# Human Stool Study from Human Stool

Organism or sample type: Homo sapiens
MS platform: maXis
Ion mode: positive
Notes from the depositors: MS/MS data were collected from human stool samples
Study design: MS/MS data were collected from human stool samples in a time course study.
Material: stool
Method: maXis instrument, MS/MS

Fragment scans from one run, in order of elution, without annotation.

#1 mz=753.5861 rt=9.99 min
+++, over 30%: 359.2868
++, 5 to 30%: 360.2892,341.2763,149.1295,195.1336,323.2655,249.1790,163.1444,135.1145,177.1597,263.1942,209.1487,191.1743,245.2204,203.1735,342.2789,181.1180
+, up to 5%: 205.1897,223.1642,324.2686,169.1182,109.1000,205.1528,277.2082,235.1629,219.1717,151.1084,217.1910,189.1585,361.2912,231.2051,137.1298,121.0984,191.1402,167.1027,151.1449

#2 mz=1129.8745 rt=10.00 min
+++, over 30%: 359.2868
++, 5 to 30%: 360.2896,341.2760,323.2656,195.1339
+, up to 5%: 263.1928,209.1483,342.2800,169.1180,245.2213,163.1450,149.1294,223.1643,249.1798,361.2916,177.1596,135.1138,277.2086,191.1750,205.1910,235.1618

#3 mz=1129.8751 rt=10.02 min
+++, over 30%: 359.2865
++, 5 to 30%: 360.2901,341.2765,361.2925
+, up to 5%: 169.1186,263.1963,342.2785,323.2655,163.1447,249.1787,195.1334,223.1646,177.1602,149.1304,245.2209,135.1150,191.1750,209.1484,181.1180,277.2104,205.1890

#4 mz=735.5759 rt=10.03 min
+++, over 30%: 359.2862,360.2882,323.2671
++, 5 to 30%: 163.1453,263.1929,149.1302,135.1128,195.1355,341.2809,245.2209,181.1200,205.1562,223.1639,209.1494,109.1052,196.1319,357.2659,177.1595,167.1031,169.1233,249.1811,205.1908,353.1902,681.5259,123.1130,151.1486,201.1558,399.1766,235.1568,363.2122,151.1126,191.1366,324.2703,437.1871,347.2425,342.2699

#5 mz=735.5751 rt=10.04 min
+++, over 30%: 359.2858,360.2897
++, 5 to 30%: 323.2656,195.1363,191.1705,264.1877,135.1156,439.2618,150.1305,149.1310,221.1446,289.2110,177.1561,163.1429,151.1046,123.1142,303.2268,341.2057,245.2202,181.1232,301.1398,161.1262,341.2777,235.1577,455.2855,383.3146,210.1170,95.0812,169.0258,249.1762,355.2165,137.1302,127.0774,182.1203,245.1419,177.1272

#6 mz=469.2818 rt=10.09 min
+++, over 30%: 155.0076,98.9829
++, 5 to 30%: 229.0399,156.0130,431.2097,183.1061,213.1533,310.3094,313.2556,121.0957,225.1609,98.1058
+, up to 5%: 321.2751,203.1749,453.2411,207.2170,133.1057,466.2883,377.2407,177.0725,229.1965,467.1759,125.0949,396.1539,107.0947,136.9946,147.1154,95.0851,267.0452,157.0182,287.7930,439.2546,361.2491,395.1575,449.2256,155.0831

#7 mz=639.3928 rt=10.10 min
+++, over 30%: 363.2061,639.3923
++, 5 to 30%: 364.2093,327.2224,319.2199,359.2052,360.2513,345.2384,302.1334,341.1856,221.1287,329.2030,161.0556,353.2505,352.1642
+, up to 5%: 123.0447,339.0978,188.2222,313.2623,363.2723,121.0995,156.0674,447.2434,259.1685,165.0782,425.3316,344.2549,348.1657,331.2087,245.1335,361.1610,470.3175,319.3004,594.5577,137.1295,520.2131

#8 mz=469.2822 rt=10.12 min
+++, over 30%: 155.0072,98.9828
++, 5 to 30%: 229.0433,173.0170,156.0110
+, up to 5%: 111.1182,161.1350,117.9631,135.1152,467.2868,413.2037,161.0933,131.9490,133.0358,171.1112,325.1947,137.0735,153.1188,191.0688,221.0398,310.3031,415.2578,158.0389,216.1059,407.3239,151.0719,163.1458,225.0802,289.0721,273.1668,304.1404,133.0926,110.1064,125.0325,145.0948,152.1611

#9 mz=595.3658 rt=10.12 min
+++, over 30%: 595.3698,319.2173
++, 5 to 30%: 301.1329,320.2185,470.2465,302.1382,149.0239,317.1962,166.0841,300.1326,553.2546
+, up to 5%: 165.0851,327.2068,301.1911,517.3580,512.1920,286.1441,283.1648,137.0572,340.1671,181.1011,205.0764,155.0755,293.2064,297.0789,350.8744,285.2961,308.2341,309.1281,233.1481,287.2467,297.7679,112.0525,151.0744,243.2137,346.2245

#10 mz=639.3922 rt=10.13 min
+++, over 30%: 639.3964,363.2041
++, 5 to 30%: 319.2177,327.2226,364.2078,345.2300,341.2057,320.2179,301.1314,637.3926,199.0806,353.1927,342.1988,333.2784,321.2273,328.2150,636.9700,343.2258,344.2167,507.0138,280.1425,203.1368,486.5291,229.0609,145.1049,621.4852
+, up to 5%: 307.2240,340.1928,342.2656,626.4039,637.4287,177.1005,207.1281,250.1159,444.3597,317.2013

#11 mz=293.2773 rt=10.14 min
+++, over 30%: 109.1002,123.1136,95.0849,121.0985,107.0852,149.1302,163.1439,135.1136
++, 5 to 30%: 110.1019,136.9296,151.1468,119.0863,177.1562,97.0992,137.1329,118.9909,150.1296,164.1475,205.1910,115.9600,192.9474,175.1426,155.1326,96.0887,153.0624,168.9472,113.0966,147.1305,179.1443,275.1449,107.1215,143.1388,166.1658,191.1726,223.1106,246.2364

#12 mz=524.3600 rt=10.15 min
+++, over 30%: 184.0694,341.2964
++, 5 to 30%: 524.3593,104.1057,155.0078,124.9993,185.0721,354.2886,342.3002,506.3554,258.1002,339.2813
+, up to 5%: 267.2645,415.2542,106.0473,166.0576,421.2690,186.0747,299.2639,301.1393,168.0003,173.0197,343.3020,126.0438,435.2727,121.0990,95.0836,340.3728,147.8450,285.1419

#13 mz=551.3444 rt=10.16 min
+++, over 30%: 551.3436
++, 5 to 30%: 509.2466,525.2722,535.2567,465.2252,273.1414,510.2448,466.2134,481.2506,549.3412
+, up to 5%: 533.3657,45.9336,394.2769,536.2553,452.2068,341.2850,151.0794,413.2149,472.2248,97.1037,170.1287,363.1557,170.0875,431.2841,132.0908,418.2855,191.1334,261.1723,511.2437,160.0808,191.0992,477.2539,508.2391,156.0767,447.7144,174.0700

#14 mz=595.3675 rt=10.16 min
+++, over 30%: 595.3689,319.2174
++, 5 to 30%: 320.2154,301.1368,321.2166,302.1423,299.1351,166.0831,313.2051,133.0820,279.2253,168.0912,248.1099,269.1083,139.0284,354.2263,565.4308,328.2237,447.3317,463.1504,197.1252,230.1032
+, up to 5%: 267.2352,319.1499,141.0513,321.6738,337.2664,414.3231,155.0717,311.7937,277.1931,355.1434,167.0870,285.2292,377.2638,474.2614

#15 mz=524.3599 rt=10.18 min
+++, over 30%: 184.0691,341.2975
++, 5 to 30%: 104.1062,524.3588,155.0057,342.3002,124.9956,354.2867,185.0719,506.3562,258.1049,97.0979,98.9842
+, up to 5%: 267.2615,301.1343,165.0896,173.0170,323.2750,184.0056,328.2145,166.0545,355.2985,260.0421,324.3819,268.2621,421.2615,186.0177,358.1315,448.2825,308.2828,92.0569,339.0979,178.1268,179.8741,230.8003,270.0843

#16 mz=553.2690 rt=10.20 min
+++, over 30%: 553.2687,551.3436
++, 5 to 30%: 509.2428,525.2692,535.2567,526.2797
+, up to 5%: 453.2587,481.2554,133.0833,536.2620,452.2383,409.2228,162.0383,421.1995,466.2237,510.2418,177.1022,435.2039,410.2304,483.2443,413.2049,424.2154,525.3425,462.2455,467.2451,371.2100,479.2335,199.0919,407.1827,415.1996,173.1272,186.0845,209.0408,271.1468,438.2678,451.2059

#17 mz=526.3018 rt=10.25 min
+++, over 30%: 341.2961,184.0692
++, 5 to 30%: 342.2987,104.1059,155.0065,354.2944,524.3592,185.0683,98.9844,173.0215,355.3024,265.2417,508.3349,301.1282,139.1080,242.0384,106.0452,111.1139,255.1963,308.3250,196.0325,131.0851,258.1082,499.6823,245.0501,267.2609,227.1215,308.2997,327.2187,337.0543
+, up to 5%: 109.0991,145.9657,412.2052,185.1449,132.9968,488.1438

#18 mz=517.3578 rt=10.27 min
+++, over 30%: 517.3571
++, 5 to 30%: 415.2104,194.9985,102.0600,239.1144,192.9306,123.1173,369.2832,159.1139,144.0726,203.1764,216.0912,265.2437,336.1937,357.6647,416.2142,140.0849,221.0220,336.0588,469.2257,130.0902,147.0773,222.0072,328.1333,431.2385,111.0993,165.0912,229.1932,365.1732,431.3249,343.2940,419.2001,147.1183,314.9920,332.1709,357.1498

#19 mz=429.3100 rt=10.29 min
+++, over 30%: 429.3099
++, 5 to 30%: 366.2937,149.0926,165.0874,289.2138,151.0723,324.3204,166.0912,337.1628,285.2125,355.1816,205.1234,191.1020,325.3186
+, up to 5%: 192.0650,271.2009,311.2826,203.1031,242.9816,249.0266,275.2736,142.1560,320.2831,147.1113,178.0977,270.1202,304.1373,225.1998,109.1180,157.0972,253.1894,357.2343,161.1345,344.8431,326.3216,117.0776

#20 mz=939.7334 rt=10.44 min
+++, over 30%: 639.4736,640.4771,357.2235
++, 5 to 30%: 339.2130,375.2337,641.4781,358.2266
+, up to 5%: 340.2155,376.2357

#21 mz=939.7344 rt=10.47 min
+++, over 30%: 639.4747,640.4769,357.2242
++, 5 to 30%: 339.2138,375.2332,641.4781,358.2267
+, up to 5%: 340.2165,376.2370

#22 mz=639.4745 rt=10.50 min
+++, over 30%: 357.2249,339.2137,337.2634
++, 5 to 30%: 639.4773,358.2268,375.2348,340.2192,323.2480,322.2050,321.2041,376.2419,359.2273,343.2148,324.2501,341.2048,338.2662,335.2430
+, up to 5%: 345.2321,283.2629,342.1992,152.0587,637.4677,339.2943,369.1281,163.1413,568.2292,275.1720,336.2505,283.1592,355.1873,579.3493,246.2465,342.8094,121.0971,377.2534,520.3733

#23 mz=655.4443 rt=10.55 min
+++, over 30%: 355.1852,337.1736,336.1680
++, 5 to 30%: 354.1831,339.1756,356.1878,299.1086,338.1788,271.0785,357.1868,351.2433,352.2456,252.0766,335.1629,238.0620,353.1812,655.4365,359.2480,375.1893,371.1821,301.1039,340.1732,170.9916,189.0018,541.3083,213.0384,300.1153,215.0506,373.1854,210.0307,289.0908,269.0936,185.0083,280.1070,284.0903,321.2274

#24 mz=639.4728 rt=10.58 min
+++, over 30%: 339.2122,357.2239,323.2862,337.2647,287.2675,305.2756,375.2331,323.2474,135.1142,121.0994,639.4716
++, 5 to 30%: 321.2038,358.2286,105.0694,133.0983,175.1428,340.2198,109.0990,338.2619,205.1898,283.2564,265.2464,149.1293,245.2200,306.2846,147.1147,324.2893,151.1443,177.1605,343.2191,191.1727,107.0830,123.1138,161.1296,165.1600,247.2387

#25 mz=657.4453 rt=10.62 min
+++, over 30%: 355.1848,337.1728,336.1678
++, 5 to 30%: 339.1739,299.1081,271.0787,185.0070,338.1767,373.1876,359.2477,356.1876,357.1852,189.0013,354.1807,301.1031,199.0227,215.0528,170.9920,359.1768,340.1737,335.1543,655.4427,323.2478,255.0820,273.0753,198.9971,289.0868,375.1946,341.1720,252.0743,300.1109,358.1870,376.1948,187.0009,205.0113,285.0979

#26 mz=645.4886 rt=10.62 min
+++, over 30%: 345.2293
++, 5 to 30%: 346.2333,343.2141,342.2081,288.2780,175.1394,324.2893,323.2446,323.2823,347.2429,287.2731,344.2177
+, up to 5%: 135.1148,350.2609,95.0850,196.1884,161.1269,349.2169,306.2751,220.2102,266.2491,368.1812,164.1400,363.1957,321.2276,289.2659,109.1008,267.2582,323.3190,643.4506,284.2719,346.2804,123.1160,362.2224,379.2201,95.0501

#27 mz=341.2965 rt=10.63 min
+++, over 30%: 339.2133,321.2037
++, 5 to 30%: 322.2071,337.2044,93.0685,121.0972,135.1131,95.0850,189.1660,109.1007,127.1238,238.2423,245.2297,98.0638
+, up to 5%: 167.1402,147.8400,182.0074,111.1161,119.0791,203.2048,228.0781,260.1226,96.0663,147.1123,181.1530,107.0853,171.0020,322.2441,147.0508,190.1028,209.1900,235.0500,248.0454,186.8229,223.0925,129.9837

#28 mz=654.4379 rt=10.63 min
+++, over 30%: 355.1847,337.1741,336.1689,339.1761
++, 5 to 30%: 373.1842,371.1802,354.1834,356.1866,299.1087,271.0786,338.1785,357.1874,185.0056,252.0735,353.1743,351.2436,215.0544,335.1725,238.0595,266.0896,199.0224,334.1595,189.0003,372.1865,618.4169,251.0707,391.1858,265.0780,323.2520,170.9924,370.1837,283.0966,173.0082,209.0764
+, up to 5%: 300.1112,256.0728

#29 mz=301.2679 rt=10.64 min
+++, over 30%: 141.1251,133.0999,109.1002,123.1163,161.1302
++, 5 to 30%: 95.0844,107.0833,163.1449,175.1472,147.1138,119.0853,183.1702,149.1312,263.2366,245.2207,148.1174,124.1191,253.2462,134.1016,151.1081,189.1609,142.1281,246.2229,121.0975,135.1152,179.1417,105.0691,169.1546,137.1259,97.1009,166.1233,110.1038,177.1540,235.2378,153.1240,91.0534

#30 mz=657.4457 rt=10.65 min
+++, over 30%: 373.1799,321.2332,355.1759,271.0796,375.1762,299.1082,337.1716,655.4257,215.0532,374.1820,357.1712,289.0921
++, 5 to 30%: 273.0738,301.1057,371.1820,339.1743,185.0073,336.1678,356.1741,359.1873,372.1823,391.1881,217.0513,284.0851,358.1769,187.0042,199.0217,354.1771,243.0464,376.1782,174.9952,173.0085,359.2476,203.0163,338.1792,340.1794

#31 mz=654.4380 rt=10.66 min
+++, over 30%: 371.1806,373.1807,355.1736,353.1693
++, 5 to 30%: 372.1828,215.0535,271.0770,299.1103,289.0881,375.1777,336.1663,374.1824,357.1662,354.1754,284.0849,634.4076,337.1731,391.1922,352.1641,370.1822,189.0027,351.1504,356.1790,273.0731,185.0074,243.0450,297.0937,321.2318,203.0148,350.1480,217.0477,291.0845,285.0905,187.0042,257.0616
+, up to 5%: 173.0066

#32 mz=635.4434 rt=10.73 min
+++, over 30%: 355.2080,337.2037,373.2181,321.2336
++, 5 to 30%: 299.2517,635.4390,356.2103,338.2051,374.2239,263.2335,281.2439,339.1951,335.1176,141.1219,338.2685,373.2781,322.2338,337.2652,327.2200,300.2549,328.2233,95.0837,149.1299,245.2206,321.1647,311.6608,323.2797,177.0860,299.0804,212.1593,318.3106,336.1221,440.2098,199.0754,211.0086,297.2407

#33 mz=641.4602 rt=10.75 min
+++, over 30%: 343.2152
++, 5 to 30%: 299.2513,344.2204,281.2433,321.2350,323.2895,253.2469,341.6679,345.2253,300.2542
+, up to 5%: 341.2012,161.1310,111.1119,283.1368,121.0994,141.1244,149.1313,282.2447,621.4442,263.2312,342.1700,135.1145,287.2712,245.2214,175.1431,147.1114,361.2226,133.0969,305.2811,107.0838,220.0351,242.1318,123.1173,153.1281,223.2018,355.2130

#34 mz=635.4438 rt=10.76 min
+++, over 30%: 355.2091,337.2031,373.2192,321.2374,635.4412,356.2112
++, 5 to 30%: 299.2526,338.2073,322.2375,175.1479,374.2218,335.1192,339.2066,327.2320,124.0812,123.1128,281.2498,341.1939,357.2107,633.3932,335.2386,373.1586,340.2120,355.0429,149.1315
+, up to 5%: 270.1859,309.2059,355.3020,121.0992,210.2039,492.3792,392.3420,141.1255,313.2737,475.2541,189.0087

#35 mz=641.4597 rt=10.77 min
+++, over 30%: 343.2148
++, 5 to 30%: 344.2187,299.2523,281.2422,321.2341,323.2909,253.2465,287.2668
+, up to 5%: 141.1266,346.2299,355.2090,149.1299,265.1305,181.1519,345.2213,245.2239,323.6539,359.2038,263.2287,121.1015,300.2595,341.1966,283.1383,135.1140,322.2419,179.1389,341.6672,95.0853,342.1700,339.1959,123.1147,361.2306,494.2995,175.1440,203.1004,111.1167

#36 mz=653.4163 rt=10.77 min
+++, over 30%: 371.1805,373.1817,353.1698,372.1849,355.1706,215.0536
++, 5 to 30%: 271.0778,653.4157,374.1825,375.1765,651.4139,391.1910,370.1822,273.0748,217.0477,185.0067,284.0856,352.1628,299.1059,354.1735,289.0894,351.1526,389.1853,357.1644,285.0925,321.2328,350.1468,334.1524,291.0869,243.0460,203.0183,184.9781,189.0038,356.1732,335.1562,286.0844

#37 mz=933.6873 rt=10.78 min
+++, over 30%: 635.4427,636.4451
++, 5 to 30%: 355.2081,373.2180,637.4495,337.1967
+, up to 5%: 356.2114,338.1997

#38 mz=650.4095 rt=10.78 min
+++, over 30%: 371.1804,353.1692,373.1807
++, 5 to 30%: 352.1638,372.1819,355.1706,370.1814,271.0772,215.0529,350.1473,650.4146,321.2339,334.1527,354.1741,391.1898,299.1064,369.1801,351.1574,284.0867,332.1386,308.1780,282.0852,350.2535,313.1050,185.0072,388.1857,389.1919,289.0891,647.4160,296.1353,295.0904,189.0035
+, up to 5%: 243.0472,648.4152,306.1566,198.9948

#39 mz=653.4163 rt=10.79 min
+++, over 30%: 371.1803,373.1819,353.1706,215.0536,355.1712
++, 5 to 30%: 271.0776,372.1837,375.1772,653.4170,299.1086,352.1634,374.1845,370.1835,651.4165,391.1917,217.0479,273.0732,284.0865,289.0887,354.1714,357.1671,301.1017,351.1519,334.1530,189.0055,243.0454,285.0905,170.9921,185.0079,356.1718,257.0653,393.1882,350.1473,286.0831,203.0192,291.0857

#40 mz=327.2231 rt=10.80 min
+++, over 30%: 327.2233
++, 5 to 30%: 286.0493,194.0897,199.1147,97.0666,125.0973,134.1205,166.1558,211.2194,178.0952,208.0192,145.1028,196.1666,119.0821,153.9763,182.0347,97.0996,150.1332,207.1315,215.0557,130.0746,202.7890,310.2993,105.0681,266.2436,312.3279,165.1530,242.9664,251.1298,186.0282,112.9911,198.1230
+, up to 5%: 161.9475,234.1038,255.1684,131.0854
